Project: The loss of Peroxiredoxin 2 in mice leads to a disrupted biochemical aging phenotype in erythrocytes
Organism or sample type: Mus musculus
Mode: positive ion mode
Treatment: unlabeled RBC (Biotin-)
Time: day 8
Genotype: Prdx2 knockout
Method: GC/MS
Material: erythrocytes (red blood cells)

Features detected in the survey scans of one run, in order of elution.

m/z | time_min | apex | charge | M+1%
193.0 | 12.73 | 7.3e4 | - | -
206.1 | 12.73 | 1.1e5 | - | -
96.0 | 12.74 | 9.7e4 | - | -
206.7 | 12.75 | 2.6e5 | - | -
119.1 | 12.76 | 7.2e4 | - | -
193.2 | 12.76 | 8.1e4 | - | -
205.3 | 12.76 | 7.2e4 | - | -
146.4 | 12.79 | 8.8e4 | - | -
299.2 | 12.79 | 7.8e4 | - | -
133.0 | 12.80 | 9.6e4 | - | -
283.1 | 12.80 | 7.0e4 | - | -
133.2 | 12.81 | 8.6e4 | - | -
191.2 | 12.81 | 1.5e5 | - | -
206.3 | 12.81 | 1.2e5 | - | -
282.1 | 12.82 | 8.6e4 | - | -
204.2 | 12.85 | 1.4e5 | - | -
205.9 | 12.85 | 8.7e4 | - | -
95.1 | 12.85 | 7.1e4 | - | -
217.1 | 12.86 | 1.5e5 | - | -
258.2 | 12.86 | 1.3e5 | - | -
146.2 | 12.86 | 9.1e4 | - | -
192.8 | 12.86 | 8.4e4 | - | -
72.2 | 12.86 | 2.3e5 | - | -
205.2 | 12.86 | 1.7e5 | - | -
148.0 | 12.86 | 8.9e4 | - | -
117.0 | 12.86 | 7.2e4 | - | -
116.1 | 12.86 | 7.0e4 | - | -
149.2 | 12.86 | 7.1e4 | - | -
340.9 | 12.87 | 7.4e4 | - | -
146.6 | 12.88 | 1.6e5 | - | -
355.2 | 12.89 | 1.3e5 | 1 | 35
282.2 | 12.89 | 9.1e4 | - | -
221.2 | 12.89 | 7.3e4 | - | -
191.1 | 12.90 | 9.7e4 | - | -
341.3 | 12.93 | 7.4e4 | - | -
133.1 | 12.93 | 9.7e4 | - | -
77.1 | 12.93 | 9.7e4 | - | -
193.2 | 12.94 | 7.5e4 | - | -
132.6 | 12.95 | 9.2e4 | - | -
206.4 | 12.96 | 2.3e5 | - | -
204.1 | 12.97 | 1.1e5 | - | -
148.2 | 12.98 | 8.3e4 | - | -
77.0 | 12.98 | 7.6e4 | - | -
146.6 | 13.00 | 1.6e5 | - | -
55.1 | 13.00 | 8.4e4 | - | -
205.9 | 13.00 | 7.2e4 | - | -
71.1 | 13.01 | 8.1e4 | - | -
209.1 | 13.02 | 1.2e5 | - | -
205.2 | 13.03 | 7.5e4 | - | -
191.2 | 13.03 | 1.3e5 | - | -
96.1 | 13.04 | 1.1e5 | - | -
221.2 | 13.04 | 1.0e5 | - | -
282.1 | 13.04 | 7.6e4 | - | -
193.1 | 13.05 | 1.0e5 | - | -
299.2 | 13.06 | 1.2e5 | - | -
206.3 | 13.06 | 1.2e5 | - | -
55.1 | 13.07 | 4.0e5 | - | -
104.1 | 13.07 | 2.4e5 | - | -
72.3 | 13.07 | 1.6e5 | - | -
119.1 | 13.07 | 1.5e5 | - | -
85.2 | 13.07 | 1.1e5 | - | -
83.2 | 13.07 | 1.1e5 | - | -
70.2 | 13.07 | 1.1e5 | - | -
89.3 | 13.07 | 1.1e5 | - | -
77.1 | 13.07 | 9.9e4 | - | -
106.0 | 13.07 | 9.1e4 | - | -
132.1 | 13.07 | 8.0e4 | - | -
67.1 | 13.07 | 7.6e4 | - | -
80.3 | 13.07 | 7.0e4 | - | -
71.1 | 13.07 | 3.8e5 | - | -
105.1 | 13.07 | 2.7e5 | - | -
69.1 | 13.07 | 2.1e5 | - | -
117.1 | 13.07 | 1.7e5 | - | -
90.1 | 13.07 | 1.5e5 | - | -
56.1 | 13.07 | 1.4e5 | - | -
78.0 | 13.07 | 1.3e5 | - | -
134.2 | 13.07 | 1.2e5 | - | -
118.2 | 13.07 | 1.0e5 | - | -
79.1 | 13.07 | 8.9e4 | - | -
54.3 | 13.07 | 8.9e4 | - | -
221.2 | 13.08 | 8.3e4 | - | -
326.9 | 13.08 | 8.1e4 | - | -
86.1 | 13.08 | 7.5e4 | - | -
341.1 | 13.09 | 1.1e5 | - | -
372.2 | 13.10 | 1.4e5 | 1 | 37
149.1 | 13.11 | 2.6e5 | 1 | 13
148.2 | 13.11 | 8.4e4 | - | -
57.1 | 13.11 | 7.5e4 | - | -
69.1 | 13.12 | 8.1e4 | - | -
132.6 | 13.12 | 7.2e4 | - | -
267.0 | 13.14 | 7.6e4 | 1 | 28
193.4 | 13.16 | 8.5e4 | - | -
116.7 | 13.16 | 7.2e4 | - | -
79.0 | 13.17 | 1.4e5 | - | -
299.2 | 13.17 | 9.5e4 | - | -
145.3 | 13.17 | 9.3e4 | - | -
117.2 | 13.17 | 7.1e4 | - | -
206.6 | 13.17 | 3.2e5 | - | -
267.2 | 13.17 | 7.9e4 | - | -
309.3 | 13.18 | 9.9e4 | - | -
72.2 | 13.19 | 1.3e5 | - | -
67.1 | 13.19 | 7.3e4 | - | -
129.1 | 13.20 | 8.1e4 | - | -
96.2 | 13.21 | 9.9e4 | - | -
341.2 | 13.21 | 1.3e5 | - | -
146.3 | 13.22 | 1.0e5 | - | -
267.2 | 13.26 | 8.3e4 | - | -
221.2 | 13.26 | 8.1e4 | - | -
146.8 | 13.26 | 2.3e5 | - | -
280.7 | 13.27 | 1.4e5 | - | -
74.4 | 13.28 | 1.7e5 | - | -
282.1 | 13.29 | 1.1e5 | - | -
72.1 | 13.29 | 8.5e4 | - | -
220.8 | 13.29 | 8.1e4 | - | -
93.0 | 13.30 | 9.6e4 | - | -
355.1 | 13.30 | 7.0e4 | - | -
327.1 | 13.31 | 9.3e4 | - | -
133.1 | 13.31 | 1.3e5 | - | -
117.1 | 13.31 | 9.3e4 | - | -
190.3 | 13.31 | 7.5e4 | - | -
205.7 | 13.33 | 9.9e4 | - | -
206.5 | 13.33 | 2.7e5 | - | -
72.1 | 13.33 | 1.2e5 | - | -
265.0 | 13.33 | 9.8e4 | - | -
282.2 | 13.34 | 1.1e5 | - | -
148.1 | 13.35 | 9.0e4 | - | -
77.1 | 13.36 | 7.4e4 | - | -
280.7 | 13.36 | 1.5e5 | - | -
355.3 | 13.36 | 8.7e4 | - | -
341.0 | 13.37 | 1.5e5 | - | -
156.2 | 13.37 | 1.1e5 | - | -
132.1 | 13.37 | 9.7e4 | - | -
149.1 | 13.37 | 8.8e4 | - | -
274.3 | 13.37 | 7.5e4 | - | -
346.2 | 13.37 | 7.1e4 | - | -
146.5 | 13.38 | 9.6e4 | - | -
190.6 | 13.38 | 9.6e4 | - | -
135.1 | 13.38 | 8.0e4 | - | -
192.6 | 13.38 | 7.2e4 | - | -
72.4 | 13.39 | 1.4e5 | - | -
145.2 | 13.39 | 8.7e4 | - | -
281.9 | 13.39 | 1.0e5 | - | -
355.0 | 13.40 | 7.8e4 | - | -
129.2 | 13.40 | 8.7e4 | - | -
133.0 | 13.42 | 1.1e5 | - | -
206.5 | 13.42 | 2.2e5 | - | -
204.3 | 13.43 | 7.3e4 | - | -
341.1 | 13.43 | 1.8e5 | - | -
311.4 | 13.43 | 1.3e5 | - | -
221.1 | 13.43 | 9.7e4 | - | -
280.5 | 13.45 | 9.1e4 | - | -
55.0 | 13.45 | 9.5e4 | - | -
96.1 | 13.46 | 1.2e5 | - | -
267.1 | 13.46 | 1.0e5 | - | -
280.6 | 13.48 | 1.8e5 | - | -
355.3 | 13.49 | 9.6e4 | - | -
191.3 | 13.49 | 1.8e5 | - | -
72.2 | 13.50 | 8.3e4 | - | -
267.1 | 13.50 | 9.3e4 | - | -
131.1 | 13.51 | 7.3e4 | - | -
206.4 | 13.52 | 1.5e5 | - | -
325.1 | 13.52 | 9.8e4 | - | -
315.2 | 13.53 | 7.9e4 | - | -
221.2 | 13.53 | 9.5e4 | - | -
205.0 | 13.53 | 8.3e4 | - | -
96.1 | 13.54 | 1.6e5 | - | -
73.7 | 13.55 | 8.9e4 | - | -
340.4 | 13.55 | 8.1e4 | - | -
133.1 | 13.55 | 1.1e5 | - | -
327.1 | 13.55 | 8.6e4 | - | -
206.6 | 13.56 | 2.5e5 | - | -
325.0 | 13.56 | 8.2e4 | - | -
283.1 | 13.57 | 1.1e5 | - | -
177.1 | 13.58 | 9.1e4 | - | -
57.2 | 13.58 | 7.2e4 | - | -
265.1 | 13.58 | 7.1e4 | - | -
355.1 | 13.60 | 1.0e5 | - | -
221.2 | 13.60 | 9.3e4 | - | -
325.1 | 13.60 | 8.1e4 | - | -
295.2 | 13.60 | 7.6e4 | - | -
192.6 | 13.61 | 8.9e4 | - | -
203.3 | 13.61 | 7.6e4 | - | -
204.2 | 13.61 | 7.5e4 | - | -
148.1 | 13.62 | 1.2e5 | - | -
299.2 | 13.62 | 8.8e4 | 1 | 33
253.1 | 13.62 | 7.8e4 | - | -
146.5 | 13.62 | 1.3e5 | - | -
341.3 | 13.62 | 1.2e5 | - | -
191.1 | 13.63 | 1.3e5 | - | -
193.1 | 13.63 | 1.2e5 | - | -
429.1 | 13.63 | 8.4e4 | - | -
129.1 | 13.63 | 7.0e4 | - | -
147.1 | 13.64 | 3.5e5 | - | -
103.1 | 13.65 | 7.0e4 | - | -
96.1 | 13.67 | 1.5e5 | - | -
72.3 | 13.67 | 1.0e5 | - | -
149.1 | 13.67 | 7.1e4 | - | -
209.3 | 13.68 | 1.8e5 | - | -
95.3 | 13.68 | 1.1e5 | - | -
103.1 | 13.68 | 7.9e4 | - | -
192.2 | 13.68 | 1.0e5 | - | -
205.3 | 13.68 | 8.8e4 | - | -
377.2 | 13.70 | 7.3e4 | - | -
135.1 | 13.71 | 7.9e4 | - | -
146.8 | 13.72 | 1.7e5 | - | -
355.4 | 13.72 | 9.1e4 | - | -
265.0 | 13.72 | 9.4e4 | - | -
148.1 | 13.72 | 8.4e4 | - | -
146.2 | 13.72 | 7.3e4 | - | -
249.1 | 13.72 | 7.4e4 | - | -
206.3 | 13.73 | 2.1e5 | - | -
92.9 | 13.73 | 8.9e4 | - | -
205.8 | 13.73 | 8.3e4 | - | -
340.7 | 13.74 | 8.5e4 | - | -
267.1 | 13.74 | 8.2e4 | - | -
96.7 | 13.74 | 8.1e4 | - | -
429.4 | 13.75 | 8.2e4 | - | -
77.1 | 13.75 | 7.5e4 | - | -
147.3 | 13.76 | 2.5e5 | - | -
133.1 | 13.76 | 1.2e5 | - | -
343.0 | 13.76 | 7.7e4 | - | -
206.3 | 13.77 | 1.5e5 | - | -
54.9 | 13.77 | 7.7e4 | - | -
221.2 | 13.78 | 1.1e5 | - | -
95.1 | 13.78 | 7.0e4 | - | -
206.0 | 13.79 | 1.4e5 | - | -
193.1 | 13.79 | 1.1e5 | - | -
195.1 | 13.79 | 7.0e4 | - | -
132.8 | 13.80 | 1.3e5 | - | -
95.9 | 13.80 | 1.4e5 | - | -
190.5 | 13.80 | 9.9e4 | - | -
72.2 | 13.81 | 1.1e5 | - | -
342.1 | 13.81 | 9.1e4 | - | -
265.1 | 13.81 | 7.7e4 | - | -
266.5 | 13.81 | 9.1e4 | - | -
309.3 | 13.82 | 1.0e5 | - | -
311.5 | 13.82 | 8.4e4 | - | -
129.2 | 13.83 | 7.9e4 | - | -
206.5 | 13.85 | 1.7e5 | - | -
325.2 | 13.85 | 9.7e4 | - | -
144.0 | 13.85 | 7.5e4 | - | -
131.0 | 13.85 | 7.5e4 | - | -
67.1 | 13.86 | 8.2e4 | - | -
69.2 | 13.86 | 7.7e4 | - | -
429.2 | 13.86 | 7.8e4 | - | -
299.3 | 13.87 | 9.3e4 | - | -
280.1 | 13.87 | 7.3e4 | - | -
72.4 | 13.87 | 1.4e5 | - | -
77.1 | 13.87 | 8.6e4 | - | -
205.6 | 13.88 | 8.5e4 | - | -
249.1 | 13.88 | 7.3e4 | 1 | 26
133.1 | 13.88 | 1.4e5 | - | -
220.7 | 13.88 | 8.8e4 | - | -
221.1 | 13.91 | 1.7e5 | - | -
145.1 | 13.91 | 8.0e4 | - | -
415.1 | 13.92 | 7.3e4 | - | -
96.0 | 13.92 | 1.6e5 | - | -
146.4 | 13.93 | 8.1e4 | - | -
205.9 | 13.94 | 1.3e5 | - | -
193.3 | 13.94 | 1.0e5 | - | -
267.0 | 13.95 | 1.3e5 | - | -
72.2 | 13.97 | 1.1e5 | - | -
325.0 | 13.97 | 9.1e4 | - | -
117.0 | 13.97 | 7.3e4 | - | -
68.9 | 13.97 | 7.7e4 | - | -
342.9 | 13.97 | 7.6e4 | - | -
325.2 | 13.97 | 7.1e4 | - | -
205.9 | 13.99 | 1.6e5 | - | -
96.1 | 13.99 | 1.4e5 | - | -
206.2 | 13.99 | 1.8e5 | - | -
428.7 | 13.99 | 7.2e4 | - | -
204.3 | 14.00 | 7.2e4 | - | -
193.0 | 14.01 | 1.2e5 | - | -
340.3 | 14.01 | 7.0e4 | - | -
146.3 | 14.01 | 7.3e4 | - | -
128.9 | 14.02 | 7.5e4 | - | -
55.1 | 14.02 | 7.1e4 | - | -
149.1 | 14.03 | 9.5e4 | - | -
280.3 | 14.04 | 9.1e4 | - | -
135.0 | 14.04 | 8.6e4 | - | -
177.1 | 14.04 | 8.4e4 | - | -
71.9 | 14.04 | 8.7e4 | - | -
148.1 | 14.04 | 1.1e5 | - | -
340.0 | 14.05 | 8.5e4 | - | -
133.3 | 14.06 | 9.9e4 | - | -
192.2 | 14.07 | 8.2e4 | - | -
135.3 | 14.07 | 7.1e4 | - | -
205.0 | 14.08 | 1.1e5 | - | -
415.2 | 14.08 | 7.6e4 | - | -
72.4 | 14.09 | 2.6e5 | - | -
93.0 | 14.09 | 7.9e4 | - | -
354.9 | 14.10 | 9.2e4 | - | -
190.4 | 14.11 | 9.2e4 | - | -
280.5 | 14.12 | 1.4e5 | - | -
340.6 | 14.12 | 1.1e5 | - | -
179.0 | 14.12 | 8.7e4 | - | -
96.6 | 14.12 | 7.4e4 | - | -
78.1 | 14.13 | 7.9e4 | - | -
205.5 | 14.14 | 1.2e5 | - | -
133.0 | 14.14 | 1.7e5 | - | -
265.2 | 14.14 | 8.6e4 | - | -
55.1 | 14.15 | 9.3e4 | - | -
117.1 | 14.15 | 7.1e4 | - | -
72.4 | 14.15 | 2.4e5 | - | -
253.2 | 14.15 | 8.0e4 | - | -
205.9 | 14.16 | 1.6e5 | - | -
429.5 | 14.17 | 7.9e4 | - | -
191.1 | 14.18 | 2.7e5 | - | -
415.1 | 14.18 | 8.5e4 | - | -
325.0 | 14.18 | 1.2e5 | - | -
280.4 | 14.19 | 1.3e5 | - | -
268.2 | 14.19 | 7.4e4 | - | -
221.2 | 14.20 | 1.7e5 | 1 | 20
340.2 | 14.20 | 8.2e4 | - | -
430.8 | 14.20 | 7.3e4 | - | -
299.1 | 14.21 | 1.2e5 | - | -
134.0 | 14.21 | 8.0e4 | - | -
279.8 | 14.21 | 8.0e4 | - | -
203.7 | 14.21 | 7.4e4 | - | -
190.3 | 14.22 | 7.7e4 | - | -
324.7 | 14.24 | 1.1e5 | - | -
96.4 | 14.24 | 1.1e5 | - | -
205.2 | 14.25 | 1.3e5 | - | -
66.1 | 14.25 | 7.6e4 | - | -
77.0 | 14.25 | 8.9e4 | - | -
149.2 | 14.25 | 7.5e4 | - | -
197.2 | 14.25 | 7.4e4 | - | -
326.0 | 14.26 | 7.2e4 | - | -
206.4 | 14.26 | 3.8e5 | - | -
356.1 | 14.26 | 8.4e4 | - | -
415.1 | 14.26 | 9.6e4 | - | -
340.2 | 14.26 | 8.8e4 | - | -
280.3 | 14.27 | 9.2e4 | - | -
96.1 | 14.28 | 2.0e5 | - | -
135.2 | 14.29 | 1.0e5 | - | -
59.1 | 14.29 | 7.8e4 | - | -
327.3 | 14.29 | 1.6e5 | - | -
129.3 | 14.30 | 7.3e4 | - | -
133.0 | 14.31 | 1.8e5 | - | -
69.1 | 14.31 | 7.7e4 | - | -
267.1 | 14.31 | 1.8e5 | - | -
192.4 | 14.32 | 9.2e4 | - | -
210.1 | 14.32 | 8.0e4 | - | -
132.4 | 14.33 | 8.6e4 | - | -
72.3 | 14.34 | 2.4e5 | - | -
119.0 | 14.35 | 9.9e4 | - | -
190.1 | 14.35 | 7.9e4 | - | -
96.7 | 14.35 | 9.7e4 | - | -
284.2 | 14.36 | 7.8e4 | - | -
132.1 | 14.36 | 7.1e4 | - | -
117.0 | 14.36 | 9.5e4 | - | -
268.1 | 14.36 | 9.4e4 | - | -
177.1 | 14.37 | 1.3e5 | - | -
131.1 | 14.37 | 7.9e4 | - | -
146.6 | 14.39 | 1.7e5 | - | -
428.9 | 14.39 | 1.4e5 | - | -
282.9 | 14.39 | 1.1e5 | - | -
431.1 | 14.39 | 7.1e4 | - | -
328.0 | 14.39 | 7.0e4 | - | -
203.4 | 14.39 | 1.1e5 | - | -
315.2 | 14.40 | 1.6e5 | 1 | 30
414.9 | 14.40 | 7.6e4 | - | -
57.1 | 14.40 | 7.1e4 | - | -
134.1 | 14.40 | 7.1e4 | - | -
192.1 | 14.40 | 1.6e5 | - | -
169.0 | 14.40 | 1.5e5 | - | -
222.2 | 14.40 | 8.8e4 | - | -
230.3 | 14.40 | 8.3e4 | - | -
326.2 | 14.40 | 8.0e4 | - | -
203.8 | 14.40 | 7.7e4 | - | -
135.1 | 14.41 | 1.1e5 | - | -
189.0 | 14.41 | 9.0e4 | - | -
146.1 | 14.41 | 8.2e4 | - | -
342.9 | 14.41 | 1.7e5 | - | -
355.1 | 14.41 | 1.6e5 | - | -
190.5 | 14.41 | 8.9e4 | - | -
95.3 | 14.41 | 8.7e4 | - | -
280.2 | 14.42 | 1.4e5 | - | -
221.2 | 14.42 | 1.1e5 | - | -
96.9 | 14.42 | 8.9e4 | - | -
177.3 | 14.42 | 8.5e4 | - | -
339.1 | 14.42 | 7.2e4 | - | -
76.6 | 14.42 | 7.1e4 | - | -
193.1 | 14.44 | 2.4e5 | - | -
429.2 | 14.44 | 1.7e5 | - | -
265.1 | 14.44 | 1.5e5 | - | -
129.1 | 14.44 | 8.0e4 | - | -
401.2 | 14.44 | 9.4e4 | - | -
223.0 | 14.44 | 9.0e4 | 1 | 26
178.9 | 14.44 | 7.5e4 | - | -
327.3 | 14.44 | 7.4e4 | - | -
131.3 | 14.45 | 7.3e4 | - | -
251.0 | 14.47 | 9.2e4 | - | -
324.7 | 14.47 | 1.0e5 | - | -
134.9 | 14.47 | 8.2e4 | - | -
205.0 | 14.48 | 1.8e5 | - | -
325.4 | 14.48 | 1.2e5 | - | -
205.5 | 14.49 | 1.8e5 | - | -
55.2 | 14.49 | 9.5e4 | - | -
177.0 | 14.49 | 8.7e4 | - | -
